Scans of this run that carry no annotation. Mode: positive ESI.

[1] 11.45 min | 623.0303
    623.0303:100%
    558.0197:31%
    541.0038:20%
    540.0082:76%
    477.9911:29%
    475.9966:22%
    455.9883:19%
    413.9778:22%
    393.9731:25%
    331.9586:15%

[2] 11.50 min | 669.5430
    568.4373:6%
    531.3796:5%
    513.3782:10%
    512.3794:37%
    511.3752:100%
    311.3017:5%
    298.1757:6%
    283.2670:4%
    258.1602:11%
    257.1534:39%

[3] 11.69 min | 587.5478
    587.5475:100%
    585.3978:5%
    446.9348:8%
    293.0158:6%
    173.1350:6%
    134.9951:6%
    133.9748:7%

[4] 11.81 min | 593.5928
    355.3798:5%
    327.3372:16%
    311.3152:33%
    310.3120:100%
    309.3268:9%
    118.9665:5%
    111.1170:7%

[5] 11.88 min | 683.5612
    683.5582:10%
    616.5825:11%
    615.5797:12%
    569.4583:6%
    512.3776:52%
    511.3766:100%
    405.2066:6%
    258.1514:6%
    257.1500:34%
    124.0913:6%

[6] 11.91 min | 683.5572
    568.4440:4%
    553.4245:6%
    513.3868:5%
    512.3796:35%
    511.3771:100%
    511.3268:3%
    483.3794:7%
    258.1528:8%
    257.1495:39%
    213.0035:3%

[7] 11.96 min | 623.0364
    623.0289:83%
    621.4271:18%
    558.0104:31%
    540.0061:100%
    477.9938:22%
    476.0059:16%
    455.9876:22%
    415.9755:13%
    413.9800:14%
    393.9697:27%

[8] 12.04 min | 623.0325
    623.0348:91%
    621.4234:21%
    558.0146:31%
    541.0177:13%
    540.0073:100%
    477.9890:30%
    475.9865:17%
    415.9700:20%
    413.9805:19%
    393.9702:48%

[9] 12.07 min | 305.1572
    305.1577:100%
    212.2404:5%
    181.0855:4%

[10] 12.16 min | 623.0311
    623.0317:82%
    558.0144:22%
    541.0105:11%
    540.0046:100%
    477.9923:27%
    475.9944:16%
    455.9873:21%
    415.9707:12%
    413.9781:12%
    393.9721:21%

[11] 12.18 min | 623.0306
    623.0316:95%
    558.0171:32%
    540.0053:100%
    477.9926:37%
    475.9961:29%
    415.9715:13%
    413.9739:18%
    393.9719:15%
    331.9547:16%
    184.0726:30%

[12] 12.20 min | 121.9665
    108.0550:22%
    107.0601:100%
    106.0661:71%

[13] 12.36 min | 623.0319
    623.0317:100%
    558.0175:32%
    541.0129:12%
    540.0070:94%
    477.9891:34%
    475.9954:23%
    455.9895:19%
    415.9740:13%
    413.9760:16%
    393.9720:22%

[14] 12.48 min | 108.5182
    99.9483:100%

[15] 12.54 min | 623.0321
    623.0322:100%
    558.0165:32%
    541.0094:11%
    540.0060:92%
    477.9895:39%
    475.9929:20%
    455.9869:18%
    415.9715:12%
    413.9764:12%
    393.9702:21%

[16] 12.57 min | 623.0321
    623.0325:100%
    558.0172:32%
    541.0095:11%
    540.0060:89%
    477.9886:33%
    475.9929:20%
    455.9874:19%
    415.9717:11%
    413.9765:12%
    393.9696:22%

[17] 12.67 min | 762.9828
    739.9631:74%
    722.9584:16%
    721.9540:62%
    705.9791:14%
    696.9736:23%
    695.9712:92%
    677.9608:100%
    622.0341:27%
    602.0230:63%
    540.0138:25%

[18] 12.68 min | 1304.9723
    1304.9893:30%
    711.9690:10%
    705.9979:6%
    704.9662:7%
    703.9633:45%
    702.9600:17%
    701.9595:100%
    683.9629:14%
    622.0267:15%
    266.9083:6%

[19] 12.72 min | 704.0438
    697.9518:4%
    659.9742:5%
    645.0240:7%
    644.0125:100%
    622.0209:23%
    606.7068:5%
    602.0208:18%
    435.9847:5%
    253.9102:4%
    250.9366:4%

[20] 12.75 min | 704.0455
    659.9647:10%
    645.0103:8%
    644.0180:100%
    622.0330:19%
    618.8004:7%
    612.5093:7%
    603.0270:7%
    602.0307:8%
    250.9397:10%
    230.8974:6%

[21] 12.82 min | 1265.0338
    646.0069:3%
    645.0110:16%
    644.0112:100%
    623.0353:7%
    622.0302:24%

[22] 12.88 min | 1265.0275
    646.0135:4%
    645.0152:16%
    644.0118:100%
    622.0314:13%

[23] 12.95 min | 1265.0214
    1031.0615:4%
    994.4669:3%
    646.0206:7%
    645.0141:16%
    644.0094:100%
    622.0382:16%

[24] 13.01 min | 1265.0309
    646.0211:5%
    645.0105:19%
    644.0114:100%
    622.0231:11%

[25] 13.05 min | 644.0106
    644.0145:100%
    638.0112:7%
    603.0406:13%
    602.0177:42%
    582.0101:9%
    562.0078:7%
    540.0029:6%
    455.9869:12%
    435.9778:6%
    212.9198:6%

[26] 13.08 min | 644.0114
    644.0115:100%
    639.9780:4%
    602.0233:34%
    582.0607:5%
    582.0136:5%
    519.9973:5%
    518.0057:5%
    298.9818:4%
    271.1264:7%

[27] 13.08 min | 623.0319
    623.0317:100%
    558.0171:30%
    541.0083:9%
    540.0061:93%
    477.9897:35%
    475.9933:21%
    455.9870:15%
    415.9733:13%
    413.9769:12%
    393.9701:18%

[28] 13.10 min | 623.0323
    623.0312:100%
    558.0170:32%
    541.0089:11%
    540.0057:96%
    477.9883:36%
    475.9926:21%
    455.9872:19%
    415.9709:12%
    413.9763:12%
    393.9705:20%

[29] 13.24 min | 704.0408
    685.9872:7%
    645.0090:10%
    644.0112:100%
    622.0378:11%
    602.0163:9%
    582.0228:4%

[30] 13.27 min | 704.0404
    685.9689:6%
    645.0187:14%
    644.0062:100%
    622.0288:7%
    602.0236:22%
    439.1932:5%

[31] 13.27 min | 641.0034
    603.0228:22%
    602.0251:100%
    601.8119:9%
    540.0100:11%

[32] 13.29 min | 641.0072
    640.9999:17%
    603.0168:34%
    602.0258:100%
    317.4910:11%
    299.4832:10%

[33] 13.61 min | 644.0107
    644.0088:100%
    603.0256:5%
    602.0176:31%
    540.0090:6%
    519.0082:11%
    440.9865:6%
    396.8087:5%

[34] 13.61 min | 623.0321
    623.0325:100%
    558.0162:29%
    541.0086:10%
    540.0072:89%
    477.9895:34%
    475.9934:19%
    455.9875:15%
    415.9717:11%
    413.9759:12%
    393.9702:18%

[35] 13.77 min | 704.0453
    677.9954:5%
    645.0145:10%
    644.0092:100%
    623.9531:4%
    622.0308:7%
    603.0156:6%
    602.0235:25%
    561.6904:4%
    455.9800:5%
    249.0805:4%

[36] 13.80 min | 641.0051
    603.0164:16%
    602.0222:100%
    583.0193:14%
    582.0172:16%
    524.7153:9%
    518.0082:16%

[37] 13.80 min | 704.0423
    685.9761:8%
    665.9950:5%
    645.0146:16%
    644.0096:100%
    622.0195:5%
    603.0486:6%
    602.0186:20%
    109.0997:5%

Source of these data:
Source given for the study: Chordata
Acquired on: maXis
Animal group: reptile
Method: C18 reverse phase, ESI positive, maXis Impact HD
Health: no disease reported
Extract: methanol (100%)
Material: feces (bile acid extract)
Study: TEST Bile Acids
Keywords: Bile Acids
MassIVE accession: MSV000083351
